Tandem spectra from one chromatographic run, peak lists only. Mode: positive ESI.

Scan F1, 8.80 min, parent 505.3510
461.3323 | 6
503.3340 | 4
505.3516 | 100

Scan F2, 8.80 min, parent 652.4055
225.1085 | 6
279.0024 | 6
337.1050 | 100
338.1132 | 24
485.3596 | 14
648.9306 | 9
649.4501 | 17
649.9343 | 10
650.4334 | 7
650.4685 | 9
652.4027 | 45

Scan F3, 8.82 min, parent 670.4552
305.1463 | 2
459.3300 | 3
623.3948 | 2
666.7473 | 5
667.0767 | 5
667.4188 | 9
667.5094 | 4
667.7471 | 3
668.5135 | 3
670.4547 | 100

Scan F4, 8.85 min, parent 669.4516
197.0020 | 2
215.0191 | 2
311.2934 | 2
387.2475 | 3
652.0724 | 2
664.0821 | 2
666.4556 | 2
666.7404 | 6
667.0753 | 4
667.4118 | 4
667.5123 | 8
669.4493 | 100

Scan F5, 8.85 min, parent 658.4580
81.0304 | 14
99.0795 | 13
115.0763 | 48
116.0771 | 13
117.0913 | 13
289.2015 | 14
305.1565 | 23
311.1869 | 28
387.2387 | 38
445.2783 | 21
447.2868 | 16
503.3291 | 20
637.4016 | 15
637.7277 | 22
655.4354 | 100
655.9317 | 39
656.4453 | 30
656.9412 | 18

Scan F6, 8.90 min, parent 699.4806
117.0887 | 1
273.1895 | 1
351.2245 | 1
389.2502 | 2
401.2233 | 1
409.2679 | 1
438.2886 | 2
467.3148 | 1
467.8017 | 1
496.3331 | 2
496.8297 | 1
505.3377 | 1
525.3483 | 2
526.3543 | 1
554.3680 | 1
697.4603 | 1
697.5129 | 1
699.4786 | 100

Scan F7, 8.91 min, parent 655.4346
128.9532 | 2
305.1533 | 2
329.2405 | 3
337.1047 | 9
338.1078 | 8
603.4120 | 2
632.4297 | 6
632.9324 | 3
633.4426 | 3
652.0735 | 4
652.4037 | 4
652.4473 | 4
653.4411 | 4
655.4343 | 100

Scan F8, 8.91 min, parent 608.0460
605.4028 | 43
606.4149 | 18
608.0474 | 100

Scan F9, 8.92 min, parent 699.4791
175.1321 | 1
233.1696 | 1
313.1949 | 1
380.2433 | 1
389.2538 | 1
390.2562 | 1
401.2319 | 1
409.2666 | 1
447.2916 | 1
467.3124 | 1
496.3346 | 1
696.4821 | 1
697.4649 | 1
699.4785 | 100

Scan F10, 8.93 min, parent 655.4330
337.1033 | 8
338.1066 | 4
339.1009 | 5
632.4279 | 10
632.9344 | 7
652.9375 | 2
653.4507 | 3
653.5042 | 2
655.4341 | 100

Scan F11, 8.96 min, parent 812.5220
177.1108 | 3
809.5810 | 2
810.5605 | 2
812.5208 | 100

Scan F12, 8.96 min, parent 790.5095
153.1249 | 2
365.1342 | 2
449.3161 | 2
787.4913 | 2
787.5311 | 2
788.5435 | 2
790.5071 | 100

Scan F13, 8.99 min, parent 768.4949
281.1937 | 1
337.1043 | 3
765.4006 | 1
765.4722 | 2
765.5367 | 4
766.4952 | 2
766.5869 | 1
768.4941 | 100

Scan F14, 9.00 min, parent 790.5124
337.1033 | 2
365.1418 | 2
477.3618 | 4
478.3525 | 2
724.4623 | 2
787.5798 | 2
788.5016 | 2
788.5498 | 3
790.5079 | 100

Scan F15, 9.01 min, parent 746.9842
177.1112 | 2
337.1015 | 3
507.2885 | 2
745.4183 | 2
746.9835 | 100

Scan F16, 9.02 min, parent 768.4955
485.2672 | 1
599.4308 | 3
680.9409 | 3
702.4465 | 1
765.3963 | 2
765.4946 | 2
766.0178 | 1
766.5628 | 1
768.4953 | 100

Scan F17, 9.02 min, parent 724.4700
117.0905 | 2
284.8158 | 3
593.3347 | 2
621.3276 | 4
721.4806 | 4
722.5017 | 2
724.4675 | 100

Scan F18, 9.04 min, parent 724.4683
114.0889 | 1
115.9619 | 1
133.0828 | 1
593.3337 | 3
599.4374 | 1
621.3304 | 3
622.3327 | 1
667.3378 | 2
668.3383 | 1
706.1479 | 2
721.4841 | 2
721.5352 | 2
722.0078 | 1
722.7545 | 2
724.4671 | 100

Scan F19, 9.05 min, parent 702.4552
99.0791 | 3
337.1042 | 5
389.2562 | 4
401.2303 | 2
409.2718 | 3
409.7648 | 3
438.2969 | 3
438.7857 | 3
447.2961 | 3
467.3092 | 3
467.8141 | 3
496.3322 | 2
698.4670 | 4
698.9747 | 61
699.4774 | 76
699.9796 | 47
700.4788 | 20
702.4543 | 100

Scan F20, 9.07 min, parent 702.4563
175.1337 | 2
186.1226 | 2
239.0225 | 2
365.1359 | 2
389.2437 | 2
409.2657 | 2
409.7649 | 2
438.2879 | 4
467.3041 | 2
487.3378 | 2
525.3583 | 2
525.8514 | 2
698.4781 | 2
698.9727 | 25
699.4778 | 44
699.9790 | 20
700.4808 | 11
702.4545 | 100

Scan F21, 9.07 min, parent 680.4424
117.0889 | 3
175.1317 | 3
337.1048 | 10
338.1025 | 2
365.1355 | 23
366.1392 | 8
661.4553 | 4
661.9559 | 2
662.4575 | 2
677.3919 | 2
677.4533 | 13
677.9527 | 8
678.4474 | 4
678.5165 | 2
680.4426 | 100

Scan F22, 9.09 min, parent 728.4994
337.1013 | 1
702.4532 | 1
706.4993 | 1
724.4648 | 1
724.8305 | 1
724.9686 | 19
725.1564 | 1
725.4943 | 18
725.8320 | 15
725.9751 | 8
726.1661 | 14
726.4065 | 1
726.4988 | 5
726.8425 | 3
726.9861 | 1
728.5003 | 100

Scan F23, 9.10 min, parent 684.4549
115.0747 | 2
117.0882 | 3
295.0015 | 2
337.1027 | 1
387.2353 | 1
661.4537 | 6
661.9465 | 5
662.9611 | 1
680.4545 | 4
680.9422 | 43
681.3062 | 2
681.4462 | 29
681.9454 | 8
682.3968 | 1
682.4518 | 1
682.5416 | 1
684.4548 | 100

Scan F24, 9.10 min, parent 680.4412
216.9234 | 2
233.1743 | 2
287.1470 | 2
295.0074 | 3
337.1063 | 8
365.1349 | 14
366.1406 | 2
661.4470 | 3
661.9587 | 2
662.4639 | 2
677.4064 | 2
677.4648 | 5
678.4634 | 3
680.4431 | 100

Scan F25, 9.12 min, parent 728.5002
724.8384 | 1
724.9715 | 3
725.1500 | 1
725.4920 | 6
725.8310 | 5
725.9700 | 1
726.1653 | 5
726.5017 | 2
726.8354 | 1
728.5005 | 100

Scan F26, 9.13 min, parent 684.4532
175.1312 | 2
632.9333 | 2
661.4531 | 3
661.9512 | 10
662.4533 | 3
680.4406 | 3
680.9420 | 27
681.4447 | 32
681.5203 | 4
681.9465 | 7
682.4525 | 3
684.4533 | 100

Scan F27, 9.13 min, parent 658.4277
337.1026 | 3
639.9250 | 2
655.4602 | 3
656.4450 | 3
658.4274 | 100

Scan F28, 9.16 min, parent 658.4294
337.1072 | 3
491.3720 | 3
656.4514 | 3
658.4262 | 100

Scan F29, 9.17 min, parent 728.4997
337.1043 | 5
338.1086 | 1
725.4957 | 4
725.8318 | 5
726.1655 | 4
726.4988 | 2
726.8337 | 1
728.4992 | 100

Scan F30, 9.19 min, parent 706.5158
87.0431 | 73
99.0796 | 31
108.0839 | 79
115.0739 | 36
117.0895 | 100
157.1215 | 60
175.1315 | 74
233.1718 | 57
309.2239 | 20
337.1063 | 21
365.1375 | 42
425.3123 | 20
577.2643 | 28
651.3348 | 43
652.3441 | 30
702.9586 | 29
703.4654 | 22
703.5288 | 20

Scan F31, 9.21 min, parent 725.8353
331.2098 | 3
337.1015 | 6
621.4264 | 2
691.9556 | 2
706.1454 | 3
706.5066 | 4
722.5053 | 3
723.4022 | 9
723.5432 | 4
725.8328 | 100

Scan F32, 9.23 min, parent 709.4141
108.0857 | 4
115.0743 | 3
117.0881 | 3
175.1299 | 4
233.1760 | 3
365.1335 | 6
447.2882 | 2
579.2733 | 5
651.3297 | 3
653.3522 | 12
706.1506 | 20
706.4796 | 45
706.8235 | 21
706.9698 | 17
707.1583 | 18
707.4035 | 29
707.4830 | 15
709.4162 | 100

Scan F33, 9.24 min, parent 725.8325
117.0906 | 3
184.8873 | 3
337.1095 | 5
505.3427 | 2
521.2766 | 4
555.2092 | 3
563.3855 | 2
611.2715 | 9
612.2726 | 3
619.4113 | 2
667.3348 | 19
668.3362 | 6
669.3455 | 4
710.5226 | 2
722.5045 | 2
723.3946 | 82
723.5029 | 2
725.8325 | 100

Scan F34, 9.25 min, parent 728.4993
200.9509 | 1
337.1032 | 4
365.1349 | 2
706.1493 | 2
725.1449 | 5
725.4130 | 4
725.4951 | 54
725.7037 | 2
725.8314 | 67
726.1638 | 56
726.3809 | 2
726.5040 | 27
726.8367 | 8
726.9876 | 5
728.4980 | 100

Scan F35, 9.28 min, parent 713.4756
108.0835 | 3
115.0737 | 6
117.0903 | 7
157.1044 | 2
175.1306 | 4
380.2446 | 3
387.2376 | 3
409.2664 | 4
409.7656 | 2
438.2901 | 2
445.2797 | 3
447.2777 | 3
496.3297 | 2
505.3384 | 4
690.4762 | 7
690.9803 | 3
691.4742 | 2
713.4764 | 100

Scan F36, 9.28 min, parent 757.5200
337.0981 | 2
753.9572 | 1
753.9963 | 1
754.4735 | 1
755.5637 | 1
757.5203 | 100

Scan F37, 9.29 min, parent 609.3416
607.3255 | 38
607.4046 | 3
609.3417 | 100

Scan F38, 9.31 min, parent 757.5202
756.5110 | 2
757.0187 | 2
757.3752 | 1
757.5207 | 100

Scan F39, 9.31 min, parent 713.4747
108.0854 | 3
117.0908 | 5
175.1312 | 3
262.2516 | 9
263.2558 | 2
371.2415 | 2
438.2836 | 2
447.2916 | 3
496.3341 | 3
505.3350 | 2
516.4830 | 2
534.4814 | 2
554.8778 | 2
679.4577 | 2
690.4697 | 4
690.9742 | 2
710.4331 | 3
713.4756 | 100

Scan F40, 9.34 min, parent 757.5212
756.5137 | 3
757.0138 | 2
757.5207 | 100
757.9164 | 1

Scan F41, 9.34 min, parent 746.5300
115.0738 | 23
117.0896 | 62
157.1030 | 23
157.1189 | 23
175.1318 | 81
186.1229 | 59
233.1740 | 23
313.1986 | 21
331.2078 | 25
389.2526 | 100
447.2905 | 78
505.3344 | 92
506.3372 | 24
563.3766 | 67
564.3740 | 25
621.4203 | 56
679.4639 | 50
737.5040 | 34

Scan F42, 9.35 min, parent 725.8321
337.1079 | 1
505.3317 | 2
525.8541 | 1
722.4868 | 1
722.5265 | 2
723.4657 | 2
723.5178 | 3
725.8308 | 100

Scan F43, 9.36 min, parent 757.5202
756.5135 | 6
757.0158 | 5
757.5207 | 100

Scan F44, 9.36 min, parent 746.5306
115.0738 | 41
117.0892 | 100
175.1311 | 79
186.1227 | 39
233.1745 | 37
313.1957 | 33
331.2077 | 33
371.2397 | 25
389.2520 | 94
447.2934 | 96
448.2971 | 29
505.3357 | 66
563.3789 | 76
564.3810 | 28
621.4203 | 61
622.4244 | 29
679.4615 | 57
737.5012 | 49

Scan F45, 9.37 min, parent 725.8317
337.1046 | 1
438.2844 | 1
525.8420 | 1
621.3257 | 1
679.4645 | 1
722.4869 | 2
723.5294 | 2
725.8320 | 100

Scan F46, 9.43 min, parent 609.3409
607.3224 | 30
607.4193 | 2
609.3411 | 100

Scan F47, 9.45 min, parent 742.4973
115.0736 | 12
117.0898 | 6
311.1868 | 4
313.2016 | 3
329.1880 | 3
387.2361 | 7
389.2478 | 4
445.2762 | 5
447.2902 | 6
503.3277 | 4
505.3351 | 4
619.4090 | 3
621.4303 | 4
677.4385 | 3
725.4961 | 4
725.8331 | 5
739.5252 | 3
742.4977 | 100

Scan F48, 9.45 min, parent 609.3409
184.8855 | 4
285.8157 | 3
423.3683 | 5
607.3259 | 37
607.4534 | 5
609.3387 | 100

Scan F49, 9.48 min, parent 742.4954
87.0419 | 1
115.0732 | 1
337.1010 | 1
389.2503 | 1
445.2774 | 1
501.2987 | 1
563.3695 | 1
579.4183 | 1
621.4225 | 1
719.4925 | 2
719.9989 | 3
725.5098 | 1
725.8314 | 3
739.5587 | 2
740.5726 | 1
742.4969 | 100

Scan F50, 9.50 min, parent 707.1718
99.0791 | 2
108.0840 | 6
117.0893 | 7
118.0937 | 2
157.1200 | 2
175.1305 | 6
233.1749 | 4
337.1054 | 2
355.0729 | 3
356.0685 | 2
357.0657 | 4
358.0773 | 2
365.1368 | 5
505.3417 | 2
563.3842 | 2
621.4247 | 2
679.4555 | 2
707.1707 | 100

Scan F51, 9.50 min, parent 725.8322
337.1031 | 1
409.2721 | 1
447.2997 | 1
713.6574 | 1
722.5254 | 1
723.5379 | 1
725.8325 | 100

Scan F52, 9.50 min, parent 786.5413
184.0749 | 1
783.5994 | 1
784.5905 | 1
786.5421 | 100

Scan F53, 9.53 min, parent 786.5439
785.5381 | 3
785.6120 | 1
786.0345 | 3
786.5416 | 100
786.8261 | 1
787.0426 | 87

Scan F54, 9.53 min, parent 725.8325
337.1073 | 1
447.2882 | 1
467.3094 | 1
621.4257 | 1
686.4400 | 1
725.8324 | 100

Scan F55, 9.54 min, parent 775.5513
115.0740 | 31
117.0897 | 86
157.1025 | 38
175.1317 | 76
186.1226 | 43
233.1737 | 35
313.1974 | 31
331.2090 | 46
389.2516 | 100
447.2911 | 86
448.2957 | 30
505.3362 | 93
506.3366 | 32
563.3806 | 68
621.4182 | 75
622.4268 | 31
679.4595 | 47
737.5043 | 42

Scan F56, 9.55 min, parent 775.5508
115.0738 | 33
117.0906 | 70
157.1013 | 27
157.1208 | 29
175.1314 | 58
186.1222 | 43
233.1726 | 36
313.1991 | 29
331.2074 | 52
371.2381 | 27
389.2497 | 100
447.2945 | 97
505.3362 | 78
506.3383 | 26
563.3757 | 65
621.4195 | 60
679.4634 | 55
737.5048 | 50

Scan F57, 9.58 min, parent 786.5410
785.5351 | 10
785.6170 | 1
786.0344 | 9
786.5410 | 100

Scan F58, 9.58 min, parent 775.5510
115.0740 | 47
117.0894 | 87
157.1013 | 38
157.1203 | 35
175.1314 | 58
186.1216 | 30
233.1730 | 40
313.1977 | 28
331.2079 | 27
389.2513 | 94
447.2935 | 100
505.3339 | 92
506.3359 | 24
563.3770 | 73
621.4207 | 51
622.4224 | 25
679.4628 | 55
737.5017 | 37

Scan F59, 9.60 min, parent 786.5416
785.5343 | 16
786.0354 | 13
786.5411 | 100
786.9019 | 1

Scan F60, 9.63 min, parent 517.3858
117.9557 | 5
184.8891 | 7
233.1130 | 100
234.1164 | 20
235.1276 | 7
517.3801 | 33

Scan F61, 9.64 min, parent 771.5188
115.0732 | 10
117.0897 | 6
175.1311 | 6
233.1733 | 3
313.1992 | 4
331.2090 | 3
387.2379 | 8
389.2514 | 10
445.2786 | 6
447.2901 | 8
503.3222 | 5
505.3334 | 8
561.3539 | 4
563.3779 | 11
621.4201 | 8
679.4573 | 6
737.5051 | 5
771.5204 | 100

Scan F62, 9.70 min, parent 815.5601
260.2385 | 1
337.0997 | 1
815.5619 | 100

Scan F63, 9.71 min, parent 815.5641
563.3751 | 1
815.5621 | 100

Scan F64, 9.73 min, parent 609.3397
80.9465 | 2
607.3255 | 45
607.4514 | 4
609.3413 | 100

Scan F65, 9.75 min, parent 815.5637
814.5538 | 6
815.0605 | 5
815.5632 | 100
815.8324 | 1
815.9301 | 1

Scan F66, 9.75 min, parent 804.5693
115.0743 | 22
117.0896 | 88
157.1017 | 28
175.1322 | 62
186.1223 | 38
233.1739 | 46
313.1976 | 30
331.2085 | 26
389.2500 | 73
447.2923 | 100
505.3342 | 92
563.3757 | 74
621.4182 | 63
622.4230 | 28
679.4599 | 54
680.4663 | 30
737.5063 | 35
795.5430 | 30

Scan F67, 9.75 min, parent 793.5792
87.0432 | 20
99.0808 | 36
101.0937 | 19
108.0844 | 61
115.0740 | 48
117.0892 | 100
137.1040 | 28
157.1210 | 50
166.1276 | 15
173.1163 | 12
175.1316 | 92
231.1617 | 9
233.1728 | 29
251.1808 | 9
291.2160 | 10
337.1072 | 20
367.2688 | 12
425.3120 | 20

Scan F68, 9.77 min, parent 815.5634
814.5549 | 9
815.0563 | 7
815.5630 | 100

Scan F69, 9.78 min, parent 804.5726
115.0743 | 44
117.0897 | 84
157.1022 | 35
157.1203 | 28
175.1310 | 81
186.1225 | 49
233.1748 | 40
331.2078 | 36
389.2515 | 100
445.2784 | 29
447.2935 | 98
505.3355 | 98
563.3773 | 82
621.4176 | 81
679.4612 | 73
680.4673 | 28
737.5031 | 54
795.5449 | 47

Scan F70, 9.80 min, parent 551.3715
174.0723 | 5
191.0190 | 5
204.0931 | 3
209.0283 | 4
232.1091 | 3
233.1074 | 4
249.0617 | 10
289.0904 | 3
481.2369 | 3
505.3408 | 4
549.3486 | 3
551.3700 | 100

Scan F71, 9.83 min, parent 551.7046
117.0905 | 9
174.0712 | 12
175.0680 | 7
247.0502 | 8
249.0648 | 8
261.1368 | 6
298.3525 | 6
551.7051 | 100

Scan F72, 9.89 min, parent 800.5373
99.0800 | 2
157.1232 | 2
175.1340 | 4
313.1958 | 2
389.2542 | 6
445.2758 | 2
447.2892 | 4
505.3331 | 5
563.3742 | 4
564.3798 | 2
619.4082 | 2
621.4179 | 4
679.4592 | 2
737.5086 | 2
777.5498 | 2
778.0491 | 4
795.5488 | 3
800.5391 | 100

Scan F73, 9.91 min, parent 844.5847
115.0745 | 1
175.1310 | 1
337.1028 | 1
844.5833 | 100

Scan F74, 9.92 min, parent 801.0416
117.0898 | 6
175.1317 | 5
190.9019 | 5
337.1022 | 7
389.2592 | 5
447.2929 | 6
505.3365 | 4
622.4252 | 4
679.4661 | 11
725.8237 | 6
737.5108 | 4
777.5477 | 6
801.0404 | 100

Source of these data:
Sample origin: Homo sapiens
Instrument: maXis
Material: rectal swab
Method: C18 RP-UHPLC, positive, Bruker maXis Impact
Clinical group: pregnant
Treatment: after probiotic supplement
Title: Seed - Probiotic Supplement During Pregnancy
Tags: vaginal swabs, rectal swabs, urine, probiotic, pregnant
